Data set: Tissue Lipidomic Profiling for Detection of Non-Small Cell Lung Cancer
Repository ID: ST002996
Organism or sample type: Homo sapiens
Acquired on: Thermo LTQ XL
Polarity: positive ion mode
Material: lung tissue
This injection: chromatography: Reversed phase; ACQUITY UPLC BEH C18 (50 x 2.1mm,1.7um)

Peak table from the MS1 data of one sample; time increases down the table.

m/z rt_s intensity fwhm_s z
508.376 102 6.5e7 9 1
830.553 102 2.4e7 23 1
137.046 102 1.9e7 97 -
814.558 104 2.4e7 21 1
308.295 104 1.7e7 15 1
688.454 104 1.3e7 10 1
664.454 106 1.7e7 10 1
468.404 106 1.5e7 23 -
510.392 108 7.8e7 10 1
786.527 108 1.6e7 35 1
466.329 111 2.5e8 13 1
828.538 111 3.1e7 13 1
334.310 114 2.3e7 16 1
678.470 115 3.2e7 12 1
456.404 117 5.0e7 12 1
468.346 117 1.6e7 13 1
482.420 119 2.8e7 19 1
409.331 119 1.6e7 13 1
431.313 119 1.2e7 14 1
835.586 122 1.3e7 11 2
813.573 122 1.2e7 8 2
558.437 124 1.3e8 13 1
769.546 126 1.6e7 9 2
508.436 126 1.4e7 12 1
792.061 126 1.3e7 9 2
565.566 128 1.3e7 9 1
812.542 129 2.3e7 31 1
567.582 129 2.3e7 6 1
747.533 129 1.5e7 10 2
284.295 130 3.8e8 10 1
325.321 130 1.2e7 11 1
725.520 130 1.2e7 11 2
593.598 131 8.6e7 7 1
552.402 131 5.4e7 9 1
591.582 131 2.0e7 17 1
310.310 133 8.2e8 16 1
619.613 133 1.7e8 12 1
790.558 133 1.2e8 24 1
293.284 133 1.7e7 16 1
332.292 133 1.5e7 10 1
132.102 139 1.9e7 56 -
645.629 140 2.4e7 9 1
788.543 142 1.5e8 24 1
336.326 142 1.1e8 10 1
367.336 142 2.7e7 14 1
816.574 143 6.3e7 26 1
401.341 145 8.1e7 11 1
456.441 145 3.3e7 13 1
814.558 146 6.6e7 28 1
400.378 146 1.8e7 11 1
368.425 155 1.5e7 14 1
479.373 156 1.3e7 11 1
856.569 160 1.6e7 13 1
431.179 161 3.5e7 10 1
622.444 161 1.2e7 11 1
494.360 162 1.2e7 14 1
590.454 170 1.2e7 13 1
510.452 171 2.4e7 13 1
610.431 171 1.7e7 10 1
484.436 171 1.6e7 13 1
435.347 178 1.2e7 10 1
536.467 183 1.3e7 17 1
934.640 186 6.6e7 8 1
746.533 186 2.5e7 40 1
748.548 186 1.4e7 19 1
840.574 186 1.3e7 27 1
312.326 190 4.3e7 15 1
649.660 190 2.2e7 13 1
338.342 192 1.9e9 13 1
675.676 192 5.0e8 11 1
360.323 192 4.0e7 12 1
321.315 192 3.8e7 12 1
606.449 192 1.6e7 18 1
774.563 193 7.8e7 24 1
580.433 193 2.1e7 16 1
772.548 197 1.3e8 12 1
818.589 200 3.3e7 29 1
796.548 200 2.8e7 10 1
798.563 201 8.7e7 11 1
816.574 201 4.8e7 22 -
406.329 201 1.5e7 52 1
822.564 202 1.4e7 14 1
550.392 204 2.7e7 13 1
484.472 205 4.2e7 17 1
642.436 209 4.4e7 10 1
817.577 209 2.3e7 24 -
647.512 210 2.4e7 11 1
488.395 213 1.8e8 8 1
327.253 213 2.8e7 11 1
493.350 213 2.1e7 8 1
650.475 216 2.5e7 12 1
842.589 216 1.2e7 28 1
673.527 218 5.9e7 12 1
592.470 218 2.7e7 13 1
566.454 220 1.7e7 13 1
836.543 226 2.1e7 16 1
538.483 227 3.3e7 13 1
384.347 227 1.7e7 110 -
512.467 228 5.1e7 14 1
776.579 232 4.1e7 13 1
670.467 234 7.1e7 12 1
653.441 234 1.7e7 12 1
774.564 235 7.8e7 25 1
361.273 235 1.9e7 15 1
812.543 236 2.5e7 14 1
429.373 239 9.0e7 10 1
661.527 240 1.9e7 11 1
752.522 240 1.2e7 25 1
431.352 241 5.3e7 10 1
802.594 243 3.3e7 39 1
337.273 245 1.2e8 19 1
788.543 245 5.9e7 19 1
771.516 245 2.7e7 17 1
828.552 245 1.3e7 10 1
800.579 246 6.3e7 25 1
719.569 246 3.9e7 17 1
556.530 246 1.8e7 15 1
366.373 248 5.8e7 13 1
340.357 249 3.6e7 11 1
608.465 250 4.0e7 16 1
824.579 250 1.8e7 64 1
826.594 251 1.8e7 38 1
796.548 252 1.4e7 12 1
804.554 257 8.1e7 26 1
702.506 259 1.9e7 33 1
900.559 261 1.3e7 15 1
670.467 262 3.6e7 10 1
717.553 262 3.3e7 12 1
838.559 263 3.9e7 15 1
821.531 263 1.2e7 16 1
512.504 265 2.7e8 21 1
778.538 265 3.5e7 28 1
385.273 265 1.3e7 15 1
516.426 268 2.7e8 9 1
854.568 268 7.3e7 11 1
355.284 268 2.3e7 8 1
521.381 268 2.1e7 10 1
537.355 268 1.2e7 10 1
121.122 270 1.4e7 142 -
623.503 270 1.4e7 23 -
876.558 271 1.4e7 14 1
573.487 271 1.2e7 30 1
697.524 272 1.6e7 11 1
538.519 272 1.4e7 25 1
675.544 273 1.1e9 12 1
678.506 274 3.1e8 10 1
311.258 278 1.4e7 17 1
508.472 278 1.3e7 11 1
490.461 278 1.3e7 11 1
814.559 279 2.3e7 16 1
361.273 279 1.5e7 17 1
701.559 281 1.4e9 15 1
121.122 281 1.2e7 5 -
728.522 282 6.6e7 17 1
599.503 282 3.3e7 17 1
771.516 282 1.2e7 16 1
754.538 283 2.7e8 12 1
788.542 283 3.5e7 14 1
747.516 283 1.3e7 24 1
594.485 284 2.2e7 18 1
764.543 284 1.5e7 22 1
830.569 285 2.1e8 16 1
313.273 285 1.4e7 18 1
704.522 287 4.4e8 18 1
339.289 289 1.1e8 14 1
337.273 290 9.3e7 13 1
790.558 290 8.4e7 13 1
121.122 290 1.3e7 10 -
773.531 293 4.7e7 13 1
1153.720 294 2.1e7 7 1
774.564 294 2.0e7 9 1
730.538 295 9.6e8 24 -
732.544 295 1.1e8 24 -
698.498 295 1.8e7 10 1
856.584 295 1.6e7 21 1
121.122 296 1.3e7 10 -
540.498 300 3.0e7 14 1
677.559 304 7.8e7 11 1
806.569 305 1.6e9 16 1
731.541 305 4.2e8 25 -
727.574 305 2.2e7 22 1
733.546 305 2.1e7 24 1
756.554 306 1.8e9 20 1
780.553 307 8.4e8 14 1
795.514 307 6.1e7 10 1
788.517 307 2.3e7 10 1
812.542 307 1.4e7 12 1
838.559 307 1.4e7 10 1
845.529 307 1.3e7 9 1
792.558 307 1.2e7 26 -
339.289 308 1.1e8 10 1
122.081 308 3.0e7 11 1
365.105 308 2.6e7 9 1
840.573 308 2.6e7 9 1
387.289 308 1.8e7 9 1
623.502 308 1.6e7 12 1
747.515 308 1.3e7 11 1
184.073 310 8.7e7 18 1
599.503 310 6.7e7 8 1
369.351 310 5.4e7 8 1
